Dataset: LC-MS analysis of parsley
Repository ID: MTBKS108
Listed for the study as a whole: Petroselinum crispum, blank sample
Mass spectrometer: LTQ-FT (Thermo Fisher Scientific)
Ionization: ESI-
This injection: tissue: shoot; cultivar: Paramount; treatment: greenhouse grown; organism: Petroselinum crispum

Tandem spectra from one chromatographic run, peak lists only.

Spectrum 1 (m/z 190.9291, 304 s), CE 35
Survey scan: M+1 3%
146.8939 | 100

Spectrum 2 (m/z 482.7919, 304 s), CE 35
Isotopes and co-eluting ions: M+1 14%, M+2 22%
190.8782 | 6 / 287.2413 | 3 / 292.8235 | 3 / 336.7555 | 100 / 376.7262 | 4 / 383.1538 | 6 / 402.2141 | 13 / 403.1772 | 4 / 408.9225 | 10 / 421.8907 | 13 / 422.9643 | 3 / 436.6996 | 46 / 437.3475 | 5 / 438.6670 | 96 / 444.2904 | 4 / 447.4743 | 5 / 451.5217 | 4 / 454.4462 | 5 / 455.9516 | 3 / 459.3339 | 20 / 460.4976 | 33 / 461.3970 | 7 / 463.1534 | 4 / 464.7700 | 42 / 468.4831 | 4 / 469.3343 | 5 / 473.2678 | 44 / 474.5622 | 3

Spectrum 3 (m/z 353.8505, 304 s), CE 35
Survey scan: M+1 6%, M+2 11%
216.9216 | 5 / 221.0179 | 14 / 263.0198 | 10 / 263.7121 | 14 / 275.3076 | 3 / 280.2173 | 5 / 281.7147 | 4 / 291.9764 | 7 / 295.3652 | 5 / 304.7998 | 3 / 307.8017 | 100 / 309.3708 | 13 / 310.2041 | 13 / 323.3282 | 12 / 324.1524 | 3 / 333.1613 | 4 / 335.3135 | 45 / 335.9612 | 59 / 339.0361 | 7 / 343.7578 | 5

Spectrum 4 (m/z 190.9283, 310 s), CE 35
84.9916 | 4 / 92.9752 | 4 / 111.0387 | 3 / 127.0694 | 7 / 146.8829 | 100 / 171.0033 | 2 / 173.1531 | 5

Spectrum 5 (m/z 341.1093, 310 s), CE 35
98.9590 | 2 / 112.9174 | 13 / 119.0751 | 9 / 143.1265 | 16 / 161.0435 | 8 / 164.1096 | 5 / 178.9138 | 100 / 199.2518 | 3 / 206.8278 | 3 / 219.2150 | 3 / 225.1743 | 3 / 246.0496 | 4 / 252.8973 | 3 / 253.8754 | 6 / 262.8973 | 5 / 279.1279 | 21 / 281.1520 | 6 / 283.1915 | 3 / 292.9169 | 3 / 294.8475 | 23 / 296.7769 | 70 / 304.1424 | 4 / 311.1038 | 3 / 312.7577 | 14 / 318.0607 | 5 / 322.9486 | 61

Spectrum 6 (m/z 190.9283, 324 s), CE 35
85.0378 | 3 / 110.8682 | 2 / 126.9255 | 4 / 146.9576 | 100

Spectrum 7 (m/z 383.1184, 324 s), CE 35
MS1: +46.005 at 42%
119.0791 | 3 / 143.0905 | 3 / 160.9656 | 2 / 164.0889 | 3 / 178.9034 | 20 / 292.8384 | 3 / 295.1924 | 5 / 296.0015 | 3 / 303.9114 | 5 / 319.0510 | 2 / 323.0632 | 42 / 337.0111 | 29 / 339.0797 | 8 / 341.2091 | 100 / 364.8456 | 10 / 368.2073 | 4 / 373.9005 | 2

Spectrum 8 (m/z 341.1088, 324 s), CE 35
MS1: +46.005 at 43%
100.8546 | 3 / 119.0425 | 4 / 131.0214 | 3 / 161.0711 | 12 / 179.0831 | 61 / 250.9182 | 6 / 254.9425 | 4 / 278.8712 | 7 / 294.8409 | 52 / 296.9103 | 100 / 297.8767 | 23 / 305.3740 | 4 / 312.9673 | 5 / 321.2324 | 5 / 322.8069 | 32 / 323.7647 | 4 / 326.1622 | 3

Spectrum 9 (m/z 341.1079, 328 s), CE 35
119.0789 | 3 / 130.9430 | 4 / 143.0780 | 2 / 179.0338 | 75 / 195.0686 | 7 / 236.0370 | 2 / 252.8591 | 8 / 253.8706 | 11 / 256.8151 | 4 / 266.8071 | 10 / 268.0681 | 2 / 279.0833 | 13 / 281.1055 | 8 / 282.1924 | 5 / 284.9775 | 4 / 294.9933 | 61 / 296.3295 | 21 / 296.9617 | 100 / 297.8596 | 16 / 312.8180 | 5 / 314.7475 | 6 / 322.8017 | 44 / 326.7295 | 2

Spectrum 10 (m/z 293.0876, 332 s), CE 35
85.0426 | 5 / 88.9579 | 14 / 101.0294 | 13 / 113.0516 | 16 / 127.0648 | 6 / 130.9256 | 59 / 154.9433 | 4 / 160.9563 | 97 / 162.9453 | 22 / 166.8370 | 10 / 173.0938 | 32 / 203.0416 | 35 / 205.0456 | 7 / 218.8607 | 4 / 224.9232 | 9 / 233.1680 | 52 / 236.1964 | 24 / 247.0496 | 24 / 249.0547 | 84 / 250.0776 | 28 / 251.0007 | 6 / 252.9043 | 9 / 260.9443 | 11 / 263.0397 | 21 / 265.0962 | 24 / 266.1344 | 11 / 274.7733 | 100 / 280.8867 | 22

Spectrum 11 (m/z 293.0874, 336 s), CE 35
113.0716 | 11 / 125.0961 | 5 / 125.9420 | 5 / 130.8628 | 32 / 145.0817 | 3 / 161.0093 | 100 / 173.0914 | 40 / 191.9162 | 5 / 202.9229 | 22 / 215.0471 | 3 / 219.2217 | 7 / 221.0002 | 17 / 233.1716 | 19 / 236.1700 | 21 / 237.2177 | 9 / 246.7918 | 69 / 247.8854 | 8 / 248.9703 | 38 / 250.0622 | 17 / 262.8540 | 52 / 264.3111 | 9 / 265.0237 | 4 / 271.0284 | 12 / 275.1309 | 74 / 276.0865 | 6 / 277.7962 | 12 / 280.7797 | 22

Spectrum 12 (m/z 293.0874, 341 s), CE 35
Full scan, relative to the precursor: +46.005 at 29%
98.9557 | 13 / 101.0052 | 7 / 110.9738 | 8 / 130.9001 | 37 / 149.1336 | 12 / 161.0135 | 84 / 163.1415 | 4 / 175.0585 | 19 / 191.2222 | 4 / 195.0657 | 20 / 207.2584 | 7 / 214.2495 | 4 / 218.9460 | 13 / 221.1437 | 8 / 223.1907 | 4 / 231.0314 | 6 / 233.0750 | 27 / 235.9752 | 5 / 236.8171 | 14 / 247.0295 | 53 / 249.1256 | 68 / 250.1177 | 5 / 251.1139 | 4 / 252.1614 | 16 / 262.9822 | 64 / 263.8608 | 4 / 274.9015 | 100 / 281.0586 | 47

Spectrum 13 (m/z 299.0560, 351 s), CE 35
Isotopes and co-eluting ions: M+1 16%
253.0247 | 2 / 255.0186 | 3 / 280.8751 | 3 / 284.0468 | 100

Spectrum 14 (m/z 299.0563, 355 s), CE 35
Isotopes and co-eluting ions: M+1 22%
253.0985 | 3 / 254.9426 | 4 / 281.0922 | 4 / 284.1728 | 100

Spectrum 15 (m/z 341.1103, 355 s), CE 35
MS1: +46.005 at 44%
131.0040 | 2 / 143.0844 | 3 / 160.9444 | 6 / 179.0365 | 64 / 190.7874 | 3 / 205.0453 | 4 / 223.0709 | 5 / 281.0788 | 6 / 294.9406 | 36 / 296.8291 | 100 / 297.8322 | 19 / 299.1898 | 2 / 312.7619 | 15 / 322.9931 | 26 / 326.2867 | 6

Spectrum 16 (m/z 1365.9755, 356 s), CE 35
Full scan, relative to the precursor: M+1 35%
1105.3373 | 31 / 1106.0850 | 27 / 1205.7458 | 100 / 1297.2594 | 14 / 1338.4834 | 47

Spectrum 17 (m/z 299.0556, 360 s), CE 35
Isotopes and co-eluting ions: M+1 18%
254.9013 | 3 / 284.0931 | 100

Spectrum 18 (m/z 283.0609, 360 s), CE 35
236.9382 | 2 / 239.1400 | 5 / 256.0489 | 5 / 265.2692 | 3 / 268.1245 | 100

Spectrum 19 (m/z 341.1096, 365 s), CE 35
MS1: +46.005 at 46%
100.9183 | 2 / 112.9464 | 5 / 125.0045 | 4 / 143.0400 | 26 / 148.8593 | 6 / 179.1031 | 57 / 244.9414 | 3 / 280.9667 | 4 / 283.3063 | 2 / 294.9350 | 72 / 296.8683 | 100 / 297.8168 | 12 / 312.8696 | 10 / 313.9003 | 4 / 322.8904 | 34 / 326.1375 | 9

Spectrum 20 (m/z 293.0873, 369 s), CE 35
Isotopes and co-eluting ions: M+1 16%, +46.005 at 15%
96.9568 | 13 / 99.0588 | 14 / 100.8553 | 6 / 131.1009 | 26 / 142.8894 | 15 / 148.9264 | 24 / 150.8857 | 8 / 160.9554 | 80 / 163.2049 | 6 / 172.9369 | 8 / 175.0588 | 6 / 191.1201 | 9 / 204.0191 | 9 / 205.0602 | 9 / 218.0954 | 6 / 221.0571 | 18 / 233.1314 | 41 / 236.1751 | 14 / 237.0893 | 18 / 246.8789 | 32 / 248.9865 | 100 / 249.7502 | 5 / 251.2482 | 13 / 252.9620 | 8 / 262.8542 | 26 / 265.0560 | 25 / 275.0222 | 56 / 276.9354 | 11

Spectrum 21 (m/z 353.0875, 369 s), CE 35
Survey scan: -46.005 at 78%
162.9758 | 9 / 190.9645 | 7 / 208.9707 | 2 / 218.9048 | 4 / 220.9910 | 8 / 253.0306 | 3 / 259.0683 | 3 / 262.8569 | 89 / 264.9238 | 13 / 272.9933 | 2 / 307.0674 | 100 / 308.8524 | 15 / 335.1747 | 32 / 337.3072 | 3 / 338.1518 | 3

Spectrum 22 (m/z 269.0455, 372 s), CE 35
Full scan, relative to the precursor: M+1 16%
106.8949 | 2 / 149.0580 | 23 / 150.9592 | 16 / 158.9859 | 3 / 180.9749 | 11 / 183.0026 | 10 / 185.0562 | 2 / 196.0784 | 4 / 196.9789 | 4 / 198.1259 | 3 / 200.9684 | 27 / 223.0294 | 49 / 223.9471 | 7 / 225.0072 | 100 / 226.2552 | 6 / 227.1257 | 6 / 241.0805 | 5 / 251.0087 | 11

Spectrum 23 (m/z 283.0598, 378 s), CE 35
236.9150 | 4 / 239.1240 | 6 / 256.1606 | 7 / 265.0726 | 8 / 268.1517 | 100 / 269.0734 | 2

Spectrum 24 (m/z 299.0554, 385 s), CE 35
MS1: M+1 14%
253.1302 | 4 / 254.9240 | 4 / 280.9359 | 2 / 284.1124 | 100

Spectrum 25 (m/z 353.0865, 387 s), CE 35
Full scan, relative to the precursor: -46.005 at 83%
218.9303 | 5 / 221.1239 | 6 / 245.0417 | 2 / 262.9091 | 77 / 264.8143 | 5 / 279.1094 | 4 / 281.1286 | 2 / 306.9748 | 100 / 308.8767 | 28 / 311.1973 | 3 / 324.9805 | 6 / 334.9364 | 8 / 338.2040 | 2

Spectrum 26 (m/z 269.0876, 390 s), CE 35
148.9660 | 29 / 150.9663 | 15 / 158.9657 | 5 / 169.0269 | 4 / 179.9910 | 3 / 181.0803 | 9 / 182.8501 | 14 / 184.9969 | 2 / 197.1605 | 4 / 201.1148 | 18 / 223.0942 | 62 / 225.0444 | 100 / 226.0978 | 13 / 227.1769 | 21 / 241.1226 | 9 / 242.2527 | 2 / 250.8912 | 11

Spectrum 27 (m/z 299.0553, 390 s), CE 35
255.0157 | 3 / 281.0328 | 2 / 284.0243 | 100

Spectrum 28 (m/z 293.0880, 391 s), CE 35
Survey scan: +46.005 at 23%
100.9347 | 25 / 113.0137 | 21 / 118.9502 | 9 / 124.9051 | 10 / 130.9454 | 60 / 143.0591 | 29 / 159.0273 | 8 / 160.9926 | 51 / 163.0783 | 9 / 166.9194 | 8 / 172.8499 | 6 / 187.0620 | 12 / 203.0993 | 37 / 219.0147 | 17 / 233.2015 | 28 / 236.1002 | 33 / 246.0141 | 12 / 248.8956 | 100 / 250.0229 | 8 / 261.2191 | 8 / 262.8536 | 53 / 264.9611 | 20 / 266.0488 | 14 / 266.9777 | 10 / 273.1745 | 10 / 274.9712 | 78 / 277.8925 | 13 / 281.1699 | 5

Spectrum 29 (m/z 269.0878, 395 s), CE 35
117.0679 | 3 / 120.9852 | 3 / 149.0420 | 27 / 151.0652 | 17 / 159.1030 | 5 / 169.1730 | 2 / 180.1121 | 3 / 181.1012 | 10 / 182.0855 | 2 / 182.9881 | 15 / 185.0208 | 8 / 196.0377 | 4 / 197.0219 | 7 / 201.1102 | 31 / 209.2510 | 3 / 223.0756 | 56 / 224.0195 | 10 / 225.0800 | 100 / 226.1241 | 9 / 227.0627 | 10 / 250.9396 | 11

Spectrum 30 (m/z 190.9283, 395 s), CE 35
84.9836 | 6 / 109.0248 | 3 / 111.0017 | 3 / 146.9549 | 100 / 171.0750 | 3 / 173.1026 | 6

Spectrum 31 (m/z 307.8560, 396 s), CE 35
163.0421 | 19 / 205.8959 | 2 / 217.7867 | 6 / 263.8843 | 100

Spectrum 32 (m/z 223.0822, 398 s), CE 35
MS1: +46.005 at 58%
163.0194 | 100

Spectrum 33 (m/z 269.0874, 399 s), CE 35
107.1086 | 2 / 149.0967 | 42 / 150.9550 | 23 / 157.1302 | 3 / 159.0790 | 2 / 168.9302 | 2 / 181.0591 | 10 / 182.0135 | 2 / 183.0393 | 18 / 185.0653 | 2 / 196.1062 | 4 / 197.1497 | 7 / 201.0646 | 30 / 202.2100 | 2 / 223.0606 | 66 / 224.2606 | 6 / 225.0919 | 100 / 225.9936 | 17 / 227.0595 | 22 / 228.0342 | 3 / 241.0549 | 8 / 250.9084 | 13

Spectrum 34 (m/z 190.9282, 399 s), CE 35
84.9675 | 6 / 93.0094 | 4 / 110.8757 | 3 / 126.9878 | 5 / 146.9221 | 100 / 170.9747 | 3 / 173.0383 | 9

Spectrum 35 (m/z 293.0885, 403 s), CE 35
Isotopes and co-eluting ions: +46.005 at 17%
100.8670 | 7 / 142.9826 | 5 / 161.1142 | 100 / 173.1719 | 18 / 175.0423 | 14 / 184.9757 | 4 / 191.1480 | 8 / 204.8161 | 9 / 219.0707 | 15 / 221.2067 | 22 / 233.1926 | 18 / 235.8969 | 12 / 247.0392 | 23 / 248.9008 | 65 / 251.3134 | 16 / 262.9456 | 30 / 265.1713 | 15 / 274.9534 | 64 / 276.0160 | 4 / 277.2201 | 21 / 278.1845 | 5

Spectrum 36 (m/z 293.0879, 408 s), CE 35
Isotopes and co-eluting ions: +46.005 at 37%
101.0265 | 7 / 110.9330 | 10 / 113.0427 | 4 / 131.0444 | 35 / 143.1743 | 4 / 147.0353 | 3 / 158.8382 | 10 / 161.0362 | 56 / 165.0219 | 8 / 173.1320 | 7 / 175.0505 | 9 / 191.0567 | 5 / 202.9182 | 13 / 205.2359 | 3 / 221.2470 | 28 / 231.0655 | 3 / 233.0509 | 11 / 236.1693 | 18 / 237.1091 | 8 / 247.1071 | 23 / 248.9660 | 100 / 251.0252 | 4 / 262.9118 | 15 / 265.0475 | 10 / 274.9155 | 56 / 277.8862 | 18

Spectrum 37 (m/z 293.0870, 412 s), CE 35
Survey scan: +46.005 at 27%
125.0720 | 4 / 131.0643 | 15 / 142.8771 | 13 / 161.0519 | 100 / 173.2005 | 15 / 174.0017 | 3 / 175.1641 | 4 / 189.0473 | 3 / 193.0649 | 5 / 203.1493 | 21 / 205.0097 | 3 / 221.1733 | 6 / 229.2398 | 7 / 233.1644 | 29 / 236.1131 | 25 / 245.0226 | 5 / 246.9882 | 38 / 249.0466 | 50 / 250.2976 | 3 / 256.7952 | 4 / 263.0341 | 6 / 264.9312 | 3 / 273.2151 | 10 / 275.2231 | 35 / 278.1434 | 5 / 278.9904 | 5 / 280.9158 | 8 / 283.7896 | 14

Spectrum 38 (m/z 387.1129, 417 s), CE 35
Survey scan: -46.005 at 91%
221.1727 | 8 / 241.9737 | 3 / 297.7950 | 5 / 313.9906 | 2 / 322.8927 | 3 / 337.1955 | 9 / 341.1274 | 100 / 343.0538 | 8 / 351.9603 | 3

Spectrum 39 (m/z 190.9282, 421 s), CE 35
84.9880 | 4 / 93.0401 | 5 / 109.0406 | 2 / 126.9783 | 8 / 146.9388 | 100 / 170.9142 | 3 / 173.0675 | 8

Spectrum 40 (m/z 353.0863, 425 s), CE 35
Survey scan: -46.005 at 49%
147.1714 | 3 / 159.1109 | 3 / 163.1067 | 4 / 221.1063 | 5 / 255.1780 | 3 / 262.9697 | 59 / 264.7799 | 7 / 307.0788 | 100 / 308.9769 | 26 / 335.1929 | 6 / 338.1638 | 7 / 343.9619 | 2

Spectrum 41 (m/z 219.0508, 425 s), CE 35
131.0189 | 19 / 142.9700 | 3 / 147.1575 | 7 / 162.8239 | 4 / 173.1059 | 100 / 173.9025 | 9 / 174.9865 | 32 / 177.1031 | 2 / 188.9232 | 13 / 191.1139 | 24 / 200.8608 | 14 / 202.9624 | 3 / 204.1339 | 12

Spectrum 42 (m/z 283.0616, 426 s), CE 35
190.9589 | 3 / 196.1359 | 5 / 239.0312 | 8 / 256.0417 | 3 / 268.0944 | 100 / 269.1246 | 5

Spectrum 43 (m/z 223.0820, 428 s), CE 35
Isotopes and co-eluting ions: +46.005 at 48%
163.0209 | 100 / 178.8837 | 2

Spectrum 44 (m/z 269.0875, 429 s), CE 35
149.0335 | 33 / 151.0101 | 16 / 159.2030 | 5 / 182.0057 | 4 / 182.8349 | 3 / 185.1849 | 3 / 196.0373 | 2 / 197.1677 | 4 / 201.1942 | 16 / 223.0370 | 50 / 225.1308 | 100 / 226.1680 | 12 / 227.0746 | 19 / 241.1510 | 7 / 250.8965 | 12 / 254.1854 | 2

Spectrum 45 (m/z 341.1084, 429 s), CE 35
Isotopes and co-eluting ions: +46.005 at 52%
113.0934 | 9 / 143.0987 | 4 / 160.8996 | 15 / 179.0101 | 73 / 182.9612 | 3 / 203.7572 | 7 / 226.8945 | 3 / 249.1601 | 3 / 255.0563 | 5 / 262.9836 | 7 / 264.8062 | 6 / 279.3156 | 4 / 281.0769 | 27 / 281.9858 | 6 / 283.0451 | 2 / 284.1154 | 4 / 293.3065 | 7 / 294.9785 | 88 / 296.8137 | 100 / 297.8953 | 18 / 312.9337 | 8 / 314.1042 | 10 / 321.0822 | 3 / 322.8658 | 19

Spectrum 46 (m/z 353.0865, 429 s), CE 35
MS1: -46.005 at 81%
163.1519 | 3 / 180.8440 | 4 / 199.0069 | 3 / 234.9538 | 3 / 257.0953 | 3 / 261.2774 | 6 / 262.7805 | 100 / 264.9981 | 19 / 291.0711 | 4 / 293.2646 | 11 / 297.1823 | 2 / 306.9185 | 93 / 309.0307 | 25 / 325.0871 | 3 / 329.9974 | 7 / 337.8110 | 11 / 343.9694 | 2 / 344.7746 | 4

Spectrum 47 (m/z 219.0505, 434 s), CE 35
130.9498 | 9 / 147.9937 | 4 / 158.9345 | 5 / 160.2029 | 4 / 173.0081 | 100 / 174.8743 | 42 / 190.1516 | 9 / 200.9670 | 8 / 203.8775 | 3

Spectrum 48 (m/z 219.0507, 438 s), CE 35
130.9320 | 14 / 132.9982 | 5 / 146.9821 | 5 / 172.9592 | 86 / 174.8626 | 100 / 186.9130 | 5 / 191.0473 | 15 / 200.9815 | 32 / 202.2576 | 4 / 204.2025 | 7

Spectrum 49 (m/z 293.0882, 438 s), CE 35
87.0820 | 19 / 124.8610 | 12 / 130.9864 | 12 / 159.0745 | 10 / 160.9619 | 100 / 173.9941 | 7 / 178.8318 | 15 / 191.1613 | 10 / 198.9279 | 20 / 202.9649 | 21 / 221.1397 | 12 / 231.8336 | 9 / 233.1019 | 52 / 247.0969 | 29 / 248.2180 | 7 / 249.1592 | 93 / 263.0581 | 22 / 265.1428 | 71 / 266.1173 | 21 / 275.1865 | 48 / 275.8836 | 11 / 277.9480 | 34 / 280.7612 | 26

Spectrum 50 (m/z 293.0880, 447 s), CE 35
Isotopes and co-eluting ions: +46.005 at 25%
87.1104 | 11 / 100.8979 | 19 / 113.1451 | 4 / 143.0917 | 7 / 150.9304 | 3 / 161.1108 | 63 / 173.0335 | 39 / 191.1002 | 3 / 193.1471 | 17 / 207.2045 | 8 / 215.2205 | 6 / 221.1757 | 3 / 225.0537 | 4 / 233.0617 | 17 / 236.2127 | 15 / 236.8336 | 19 / 246.8199 | 10 / 248.9310 | 18 / 250.8574 | 7 / 262.9629 | 21 / 265.2879 | 14 / 266.2630 | 14 / 274.8632 | 45 / 275.9954 | 4 / 278.2698 | 14 / 280.8226 | 12 / 293.0894 | 100

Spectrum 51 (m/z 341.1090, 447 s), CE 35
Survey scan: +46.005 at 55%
101.0161 | 8 / 148.8078 | 8 / 161.0711 | 39 / 179.0215 | 93 / 253.9620 | 20 / 273.2681 | 5 / 281.2232 | 5 / 283.1960 | 5 / 294.9364 | 100 / 296.8585 | 68 / 298.1385 | 3 / 305.2759 | 14 / 312.9895 | 49 / 314.0255 | 7 / 323.0246 | 40 / 324.0231 | 6
